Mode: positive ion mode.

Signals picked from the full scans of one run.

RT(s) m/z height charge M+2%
1077 405.790 2.2e1 - -
1077 287.890 3.2e1 - -
1077 276.892 2.3e1 - -
1077 187.963 1.7e1 - -
1077 111.520 1.4e1 - -
1078 137.989 2.3e1 - -
1078 117.936 2.3e1 - -
1078 572.670 2.1e1 - -
1078 322.343 1.2e1 - -
1078 284.354 9.7e0 - -
1078 350.864 2.9e1 - -
1078 309.844 2.5e1 - -
1078 127.966 1.8e1 - -
1078 294.852 1.0e1 - -
1079 133.970 2.1e1 - -
1079 652.642 1.7e1 - -
1079 405.805 1.7e1 - -
1079 117.961 1.4e1 - -
1079 186.460 1.0e1 - -
1079 210.925 4.9e1 - -
1079 146.975 2.3e1 - -
1079 199.988 1.9e1 - -
1079 500.759 1.6e1 - -
1079 307.844 1.3e1 - -
1079 225.901 1.3e1 - -
1079 434.801 1.0e1 - -
1080 112.960 5.1e1 - -
1080 185.963 4.9e1 2 -
1080 451.796 2.3e1 - -
1080 109.020 1.5e1 - -
1080 131.935 1.7e1 - -
1080 195.919 1.1e1 - -
1081 386.829 4.0e1 - -
1081 110.519 3.4e1 - -
1081 125.472 1.9e1 - -
1081 572.686 1.4e1 - -
1081 301.840 1.3e1 - -
1081 472.780 1.1e1 - -
1081 305.869 5.0e1 - -
1081 155.992 2.3e1 - -
1081 137.984 2.1e1 - -
1081 363.798 1.3e1 - -
1082 275.887 3.4e1 - -
1082 249.389 2.2e1 - -
1082 339.846 1.3e1 - -
1082 144.983 2.3e1 - -
1082 133.972 2.0e1 - -
1082 134.475 1.3e1 - -
1082 129.958 1.3e1 - -
1082 507.724 1.2e1 - -
1082 460.766 1.1e1 - -
1082 322.350 1.0e1 - -
1083 206.433 1.4e1 - -
1083 338.843 4.9e1 - -
1083 310.847 4.2e1 - -
1083 185.921 2.4e1 - -
1083 125.962 1.6e1 - -
1083 607.666 1.4e1 - -
1083 127.457 1.4e1 - -
1084 223.911 2.6e1 - -
1084 408.788 2.3e1 - -
1084 156.971 4.2e1 - -
1084 131.973 2.5e1 - -
1084 426.848 1.7e1 - -
1084 311.855 1.1e1 - -
1085 415.754 2.5e1 - -
1085 144.938 1.4e1 - -
1085 369.741 1.2e1 - -
1085 169.981 3.4e1 - -
1085 455.763 2.6e1 - -
1085 235.951 1.1e1 - -
1085 241.389 1.1e1 - -
1086 153.001 1.5e1 - -
1087 385.824 3.3e1 - -
1087 173.951 1.2e1 - -
1087 293.846 4.3e1 - -
1087 171.998 3.4e1 - -
1088 244.872 1.9e1 - -
1089 140.959 1.7e1 - -
1089 153.952 1.3e1 - -
1090 210.925 2.3e1 - -
1090 131.969 1.8e1 - -
1090 318.791 1.7e1 - -
1090 412.755 1.6e1 - -
1090 122.967 1.3e1 - -
1090 363.795 4.2e1 - -
1090 410.772 2.7e1 - -
1090 304.890 2.6e1 - -
1090 230.891 1.6e1 - -
1090 532.684 1.0e1 - -
1091 293.851 5.0e1 - -
1091 117.960 1.4e1 - -
1091 294.858 1.1e1 - -
1091 126.971 1.9e1 - -
1092 195.923 1.6e1 - -
1092 412.761 1.4e1 - -
1092 117.966 1.3e1 - -
1092 166.452 1.0e1 - -
1092 144.938 2.1e1 - -
1093 108.964 1.2e1 - -
1093 263.866 3.1e1 - -
1093 415.755 1.8e1 - -
1094 126.960 1.1e1 - -
1095 414.743 3.7e1 - -
1095 145.935 3.7e1 - -
1095 140.997 1.4e1 - -
1096 143.963 4.8e1 - -
1096 137.970 1.3e1 - -
1096 203.402 1.1e1 - -
1096 338.842 3.9e1 - -
1096 259.884 3.3e1 - -
1096 256.887 1.7e1 - -
1096 144.935 1.4e1 - -
1096 306.876 1.2e1 - -
1096 176.975 1.0e1 - -
1097 304.895 1.9e1 - -
1097 131.972 1.4e1 - -
1097 398.746 9.6e0 - -
1097 408.793 2.9e1 - -
1097 112.961 2.4e1 - -
1098 135.946 1.3e1 - -
1099 338.847 3.9e1 - -
1099 118.944 2.5e1 - -
1099 100.937 1.2e1 - -
1100 408.787 2.6e1 - -
1100 140.958 1.9e1 - -
1100 138.975 1.0e1 - -
1103 304.898 1.3e1 - -
1103 210.925 1.4e1 - -
1104 338.843 3.0e1 - -
1104 264.866 1.2e1 - -
1104 100.512 1.1e1 - -
1105 118.943 3.8e1 - -
1105 259.892 2.3e1 - -
1105 131.931 1.0e1 - -
1105 144.939 1.0e1 - -
1105 408.794 2.2e1 - -
1105 165.450 1.0e1 - -
1106 186.962 4.6e1 - -
1106 310.844 2.3e1 - -
1106 114.969 3.7e1 - -
1106 117.937 3.1e1 - -
1106 137.966 1.1e1 - -
1107 107.950 1.3e1 - -
1107 142.962 4.9e1 - -
1107 408.784 2.0e1 - -
1107 235.872 1.9e1 - -
1107 145.956 1.7e1 - -
1108 154.966 1.6e1 - -
1108 163.940 1.0e1 - -
1108 126.966 1.0e1 - -
1108 193.925 4.5e1 - -
1108 111.970 3.6e1 - -
1108 338.849 2.6e1 - -
1108 146.940 2.2e1 - -
1110 186.962 4.5e1 - -
1110 241.888 2.1e1 - -
1110 275.895 1.6e1 - -
1111 135.946 2.8e1 - -
1111 453.784 9.7e0 - -
1113 310.849 1.5e1 - -
1113 115.969 1.6e1 - -
1114 129.964 1.0e1 - -
1114 111.967 1.6e1 - -
1115 137.970 1.0e1 - -
1115 195.916 1.4e1 - -
1116 145.931 4.2e1 - -
1117 408.781 2.2e1 - -
1117 114.970 2.0e1 - -
1117 414.747 1.9e1 - -
1117 408.789 1.6e1 - -
1118 234.949 1.2e1 - -
1118 453.791 1.0e1 - -
1118 143.961 4.9e1 - -
1118 111.969 1.6e1 - -
1118 275.893 1.2e1 - -
1119 287.892 1.0e1 - -
1119 363.795 1.0e1 - -
1119 262.858 1.3e1 - -
1120 338.851 1.9e1 - -
1120 263.872 2.3e1 - -
1121 186.958 3.2e1 - -
1122 107.951 2.4e1 - -
1122 163.944 1.5e1 - -
1123 135.948 3.7e1 - -
1123 100.934 2.1e1 - -
1123 235.877 1.7e1 - -
1124 117.936 4.8e1 - -
1125 159.972 1.8e1 - -
1125 159.967 2.0e1 - -
1125 241.890 1.9e1 - -
1126 139.023 1.0e1 - -
1127 263.868 2.0e1 - -
1127 145.933 4.9e1 - -
1127 114.967 1.6e1 - -
1127 408.792 1.3e1 - -
1129 193.924 3.0e1 - -
1130 414.746 1.7e1 - -
1131 246.867 1.8e1 - -
1131 193.920 2.2e1 - -
1132 145.959 1.7e1 - -
1132 163.942 2.4e1 - -
1132 100.931 2.1e1 - -
1134 146.940 3.3e1 - -
1135 130.969 4.7e1 - -
1137 107.953 2.5e1 - -
1138 186.961 2.7e1 - -
1138 112.959 1.0e1 - -
1139 235.873 1.1e1 - -
1139 114.966 1.6e1 - -
1140 114.961 1.3e1 - -
1141 107.949 2.4e1 - -
1142 246.865 1.6e1 - -
1143 100.934 2.1e1 - -
1143 414.748 1.3e1 - -
1143 145.932 4.7e1 - -
1144 163.945 1.7e1 - -
1144 408.782 1.4e1 - -
1148 146.940 2.8e1 - -
1148 414.740 1.2e1 - -
1148 114.965 2.1e1 - -
1150 139.967 1.6e1 - -
1150 263.864 1.5e1 - -
1151 195.919 1.2e1 - -
1151 281.049 1.0e1 - -
1153 263.870 2.1e1 - -
1155 186.960 3.0e1 - -
1155 146.937 2.3e1 - -
1155 117.933 4.3e1 - -
1156 135.947 5.2e1 - -
1157 241.888 1.7e1 - -
1158 186.955 2.2e1 - -
1158 258.881 1.6e1 - -
1159 149.957 1.0e1 - -
1160 100.937 1.2e1 - -
1160 262.865 1.5e1 - -
1161 135.944 4.3e1 - -
1162 139.970 1.9e1 - -
1162 186.955 3.1e1 - -
